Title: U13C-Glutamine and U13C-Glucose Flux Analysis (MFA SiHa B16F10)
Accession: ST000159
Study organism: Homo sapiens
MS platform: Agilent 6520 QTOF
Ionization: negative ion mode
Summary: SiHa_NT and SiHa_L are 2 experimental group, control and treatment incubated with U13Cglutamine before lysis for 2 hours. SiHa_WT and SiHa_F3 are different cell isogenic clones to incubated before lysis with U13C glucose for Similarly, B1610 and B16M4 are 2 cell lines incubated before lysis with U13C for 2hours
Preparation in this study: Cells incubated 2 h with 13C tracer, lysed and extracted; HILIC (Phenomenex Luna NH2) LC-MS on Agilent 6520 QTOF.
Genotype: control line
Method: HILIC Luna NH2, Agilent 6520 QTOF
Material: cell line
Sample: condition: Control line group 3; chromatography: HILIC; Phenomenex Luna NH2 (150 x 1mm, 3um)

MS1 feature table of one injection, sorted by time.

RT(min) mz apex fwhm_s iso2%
14.72 78.960 3.2e3 26 -
14.72 164.968 1.6e3 21 -
14.72 218.912 1.1e3 24 -
14.74 95.963 1.7e3 15 -
14.74 447.273 1.4e3 68 -
14.74 691.976 1.4e3 4 -
14.74 318.149 1.1e3 50 -
14.75 123.999 1.4e3 20 -
14.79 278.046 2.8e3 26 -
14.79 167.035 1.9e3 21 -
14.79 155.947 1.6e3 40 -
14.79 118.954 1.5e3 24 -
14.79 196.929 1.3e3 26 -
14.79 285.046 1.2e3 16 -
14.82 1030.012 1.2e3 4 -
14.82 441.134 1.2e3 53 -
14.82 235.182 1.1e3 35 -
14.85 253.021 1.6e3 22 -
14.87 152.931 1.1e3 38 -
14.89 156.949 3.0e3 8 -
14.89 95.964 1.3e3 11 -
14.92 247.046 2.4e3 21 -
14.95 433.293 2.1e3 52 -
14.95 473.287 1.4e3 44 -
14.99 234.922 1.4e3 22 -
14.99 249.042 1.3e3 17 -
14.99 325.019 1.0e3 14 -
14.99 124.004 1.0e3 13 -
15.02 255.025 1.0e3 19 -
15.04 253.021 1.6e3 43 -
15.05 291.100 1.1e3 24 -
15.07 263.009 1.3e3 10 -
15.07 120.033 1.0e3 22 -
15.09 275.104 1.5e3 26 -
15.09 432.262 1.2e3 53 -
15.10 304.060 1.4e3 10 -
15.12 373.024 1.4e3 15 -
15.12 431.224 1.2e3 4 -
15.12 167.041 1.1e3 5 -
15.14 477.986 1.1e3 38 -
